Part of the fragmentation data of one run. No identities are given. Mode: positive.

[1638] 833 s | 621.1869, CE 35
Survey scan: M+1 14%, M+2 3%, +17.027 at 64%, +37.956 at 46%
361.042 19
481.398 53
482.023 18
488.357 100
489.178 16
490.425 23
491.270 17
554.764 31
577.630 16
603.310 63

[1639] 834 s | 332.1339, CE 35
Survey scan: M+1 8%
151.988 7
169.999 9
314.158 100

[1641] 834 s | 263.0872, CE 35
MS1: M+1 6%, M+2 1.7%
227.189 16
227.971 31
245.040 100
246.008 29

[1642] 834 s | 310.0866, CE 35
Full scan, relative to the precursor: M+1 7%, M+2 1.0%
130.048 6
163.943 26
180.920 100
235.027 17
292.130 7
300.704 6

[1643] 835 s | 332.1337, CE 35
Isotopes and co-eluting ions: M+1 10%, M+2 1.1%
152.001 7
170.013 9
314.137 100

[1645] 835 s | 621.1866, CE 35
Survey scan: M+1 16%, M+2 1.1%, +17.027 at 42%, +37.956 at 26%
473.294 30
474.374 41
488.195 100
489.251 57
490.218 54
491.091 37
492.309 32
584.269 35
602.469 28
603.289 81

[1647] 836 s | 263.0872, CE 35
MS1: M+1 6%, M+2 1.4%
147.019 4
217.123 4
227.195 18
228.072 41
245.062 100
246.080 33

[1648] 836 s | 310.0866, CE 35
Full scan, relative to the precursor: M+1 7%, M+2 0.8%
130.029 5
163.950 24
180.960 100
235.025 16
292.157 6
300.731 5

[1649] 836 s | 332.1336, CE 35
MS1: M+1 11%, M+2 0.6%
151.987 7
170.098 10
314.184 100

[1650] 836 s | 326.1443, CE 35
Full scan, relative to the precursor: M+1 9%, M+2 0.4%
118.011 64
156.088 4
194.126 6
213.001 5
251.083 6
268.159 14
269.253 100
270.183 15
308.156 27
309.121 7

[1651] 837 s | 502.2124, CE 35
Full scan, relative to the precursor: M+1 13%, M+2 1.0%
205.020 21
309.255 33
310.202 55
320.778 100
338.961 88
340.037 37
373.232 15
456.107 49
472.377 14
484.386 87

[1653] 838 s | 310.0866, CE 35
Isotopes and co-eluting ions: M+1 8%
130.058 5
164.013 26
180.973 100
235.039 17
292.083 6

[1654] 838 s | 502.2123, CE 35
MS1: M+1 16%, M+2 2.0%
205.157 46
248.862 18
254.106 11
320.989 100
338.894 87
340.143 29
387.136 22
422.389 16
440.392 11
484.469 28

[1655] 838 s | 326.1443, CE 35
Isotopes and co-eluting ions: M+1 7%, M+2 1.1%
118.023 88
268.127 21
269.230 100
270.279 24
298.231 5
308.094 34

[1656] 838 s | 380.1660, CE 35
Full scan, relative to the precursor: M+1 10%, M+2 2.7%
251.104 12
263.073 100
313.242 13
317.368 10
318.355 51
321.117 12
336.131 16
348.913 10
362.170 55
371.834 45

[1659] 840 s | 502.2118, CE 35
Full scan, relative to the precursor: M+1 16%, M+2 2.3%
204.927 14
257.185 16
309.321 14
326.340 14
339.001 33
371.335 17
373.231 20
415.131 16
440.157 12
484.385 100

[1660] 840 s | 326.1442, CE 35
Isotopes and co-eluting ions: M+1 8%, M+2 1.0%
118.013 100
268.126 22
269.219 95
270.337 16
308.163 18

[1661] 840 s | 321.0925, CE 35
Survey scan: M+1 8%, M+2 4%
285.040 13
285.976 18
303.064 100
303.963 19

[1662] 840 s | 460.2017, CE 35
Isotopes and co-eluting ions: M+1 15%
212.193 20
245.158 28
246.159 29
398.429 18
416.314 35
424.099 29
425.367 37
442.242 100
443.319 19
451.016 20

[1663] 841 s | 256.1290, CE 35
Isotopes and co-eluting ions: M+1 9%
97.031 14
98.932 12
113.939 26
123.943 22
154.998 100

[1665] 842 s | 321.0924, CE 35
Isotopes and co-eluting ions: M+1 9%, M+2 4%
285.119 14
286.006 16
303.049 100
304.061 20

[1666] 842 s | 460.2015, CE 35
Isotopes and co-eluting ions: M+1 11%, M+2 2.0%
212.259 8
215.119 7
245.199 9
297.882 14
328.267 11
340.165 12
352.142 10
406.735 11
416.404 100
442.283 50

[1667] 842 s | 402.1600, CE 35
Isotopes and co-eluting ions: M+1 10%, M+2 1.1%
302.860 5
320.367 9
321.011 33
338.269 17
338.997 100

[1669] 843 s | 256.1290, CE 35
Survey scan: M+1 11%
96.994 13
98.979 10
113.927 26
123.938 21
154.968 100

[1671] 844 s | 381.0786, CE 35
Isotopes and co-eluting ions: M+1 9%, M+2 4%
200.986 100
219.015 96
233.986 12
235.098 10
252.135 30
263.100 26
292.904 16
345.198 17
362.181 23
363.102 38

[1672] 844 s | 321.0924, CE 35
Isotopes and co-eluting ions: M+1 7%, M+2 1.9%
285.051 13
285.979 17
303.038 100
303.990 19

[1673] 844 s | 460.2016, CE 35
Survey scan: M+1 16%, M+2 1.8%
245.161 76
246.145 80
280.159 52
297.859 100
325.112 45
389.031 49
397.237 32
416.462 40
442.160 89
443.259 45

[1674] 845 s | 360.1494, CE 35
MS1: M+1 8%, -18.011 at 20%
185.039 25
223.083 17
270.175 72
274.192 12
294.195 19
306.852 13
324.268 23
324.924 94
342.323 100
343.059 45

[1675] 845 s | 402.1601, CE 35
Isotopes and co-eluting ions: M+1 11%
320.385 7
321.034 40
338.868 100
384.420 8

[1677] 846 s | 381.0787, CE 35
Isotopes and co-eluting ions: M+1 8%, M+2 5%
201.009 100
219.027 96
234.077 11
251.072 25
252.131 13
263.080 12
293.093 24
319.151 9
362.272 15
363.127 35

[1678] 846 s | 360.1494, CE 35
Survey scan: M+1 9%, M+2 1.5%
184.972 10
186.005 10
198.100 12
270.208 41
289.077 15
307.087 10
324.340 52
324.966 65
342.178 30
342.830 100

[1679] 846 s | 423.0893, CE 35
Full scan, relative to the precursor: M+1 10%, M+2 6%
247.038 100
261.124 7
377.182 4
404.212 5
405.226 6

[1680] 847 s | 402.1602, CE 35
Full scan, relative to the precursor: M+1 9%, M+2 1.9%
204.822 5
240.169 5
320.393 14
321.017 45
338.842 100
384.375 9

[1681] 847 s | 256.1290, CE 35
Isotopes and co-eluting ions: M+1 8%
97.005 14
98.910 12
113.931 25
123.897 14
154.981 100
209.935 6

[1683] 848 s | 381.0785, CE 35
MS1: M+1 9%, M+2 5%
201.003 100
218.935 74
234.044 5
249.063 4
251.159 20
252.101 9
263.196 6
293.155 11
362.339 10
363.159 21

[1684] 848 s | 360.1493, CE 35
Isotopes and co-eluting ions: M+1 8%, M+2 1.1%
127.067 5
163.025 5
184.939 7
186.061 14
270.230 27
307.035 6
314.011 8
323.990 9
324.918 69
342.707 100

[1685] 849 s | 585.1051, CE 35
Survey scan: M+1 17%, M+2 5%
300.753 9
381.161 100
405.242 11
409.172 55
422.137 12
423.008 12
490.113 11
498.349 13
502.828 16
567.149 38

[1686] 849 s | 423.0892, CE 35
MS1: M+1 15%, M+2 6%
214.909 4
247.011 100
261.023 5
377.091 4
404.086 9
405.118 8

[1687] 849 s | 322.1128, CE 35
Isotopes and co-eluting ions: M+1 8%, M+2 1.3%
118.016 42
181.025 9
193.116 18
277.914 22
285.027 11
285.982 22
287.018 8
303.068 100
304.029 66
305.081 7

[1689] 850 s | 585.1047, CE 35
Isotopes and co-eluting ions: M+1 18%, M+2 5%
350.930 7
358.360 12
381.171 100
470.574 8
484.714 9
493.336 20
523.324 15
549.132 11
566.177 12
567.180 26

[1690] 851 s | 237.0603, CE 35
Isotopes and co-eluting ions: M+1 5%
122.982 10
166.093 10
180.039 9
186.966 28
191.026 11
192.074 36
204.777 100
209.214 26
219.064 60
220.029 20

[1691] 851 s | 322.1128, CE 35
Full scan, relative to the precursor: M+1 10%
118.011 30
193.027 11
277.908 13
285.228 14
286.047 15
287.083 4
303.052 100
304.048 49
305.020 4

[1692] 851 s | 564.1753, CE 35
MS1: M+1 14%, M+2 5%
227.104 12
266.012 11
360.053 100
430.113 24
430.838 11
432.105 33
453.162 27
482.469 33
547.419 24
554.182 16

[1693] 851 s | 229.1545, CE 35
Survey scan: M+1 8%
113.961 4
124.025 8
141.917 100
170.009 11

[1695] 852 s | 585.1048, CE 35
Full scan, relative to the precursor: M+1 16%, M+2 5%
341.050 10
381.221 100
409.302 17
413.321 12
415.271 11
423.264 41
451.157 16
487.113 11
503.318 13
567.257 29

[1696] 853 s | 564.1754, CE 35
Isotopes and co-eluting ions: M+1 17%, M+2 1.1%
343.060 56
360.091 100
361.819 25
366.428 25
367.800 25
430.134 55
432.286 25
452.881 49
528.300 33
544.890 34

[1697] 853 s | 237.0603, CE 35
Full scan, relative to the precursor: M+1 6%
168.979 8
180.161 15
186.863 37
191.031 14
192.047 23
204.017 18
204.860 100
209.034 12
218.977 59
219.961 28

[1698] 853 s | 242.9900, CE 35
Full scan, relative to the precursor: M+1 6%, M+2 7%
84.900 16
127.915 14
129.046 16
131.940 12
196.170 94
197.077 100
198.085 16
207.188 13
224.047 50
225.124 75

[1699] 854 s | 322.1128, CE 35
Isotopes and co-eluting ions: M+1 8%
117.911 79
193.064 7
277.962 19
285.003 10
285.995 24
287.064 7
303.075 100
304.031 57
304.979 7

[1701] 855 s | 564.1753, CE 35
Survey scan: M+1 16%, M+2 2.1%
324.824 21
330.650 24
359.959 100
423.029 23
429.942 72
432.238 44
435.201 19
453.106 77
474.230 23
527.673 21

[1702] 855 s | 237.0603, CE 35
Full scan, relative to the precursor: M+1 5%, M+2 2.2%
112.878 9
123.052 9
131.174 8
180.043 33
181.110 8
186.933 42
192.077 40
209.178 44
219.059 100
220.067 33

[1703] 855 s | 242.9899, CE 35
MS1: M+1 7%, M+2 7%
83.877 16
84.993 14
128.140 20
129.024 14
196.090 84
197.096 76
198.066 12
223.986 36
225.009 100
226.140 11

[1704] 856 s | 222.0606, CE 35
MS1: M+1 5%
112.985 8
168.924 9
186.858 100
204.119 13
204.847 11

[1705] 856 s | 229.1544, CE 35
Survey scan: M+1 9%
69.897 18
113.909 4
124.017 7
141.941 100
169.975 10

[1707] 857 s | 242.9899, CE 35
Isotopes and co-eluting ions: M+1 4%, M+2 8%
83.921 14
84.955 14
128.042 17
129.066 21
145.040 13
196.037 91
197.102 100
224.273 32
225.142 79
226.168 15

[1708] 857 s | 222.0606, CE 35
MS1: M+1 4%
112.938 8
169.019 10
186.858 100
204.092 13
204.928 11

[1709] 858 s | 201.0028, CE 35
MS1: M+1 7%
182.969 100

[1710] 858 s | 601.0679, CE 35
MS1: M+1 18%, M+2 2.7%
277.035 11
306.921 9
319.006 8
329.110 5
378.927 24
397.037 25
403.049 5
421.045 24
439.063 100
582.879 5

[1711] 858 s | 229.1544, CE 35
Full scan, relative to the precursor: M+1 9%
69.903 17
124.043 8
141.978 100
169.992 11

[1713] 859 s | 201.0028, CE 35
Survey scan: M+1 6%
182.925 100

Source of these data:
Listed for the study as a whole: Petroselinum crispum, blank sample
Instrument: LTQ-FT (Thermo Fisher Scientific)
Sample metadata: treatment: cultivation shelf grown, 34S labeled; cultivar: Paramount; organism: Petroselinum crispum; tissue: root
Dataset: LC-MS analysis of parsley
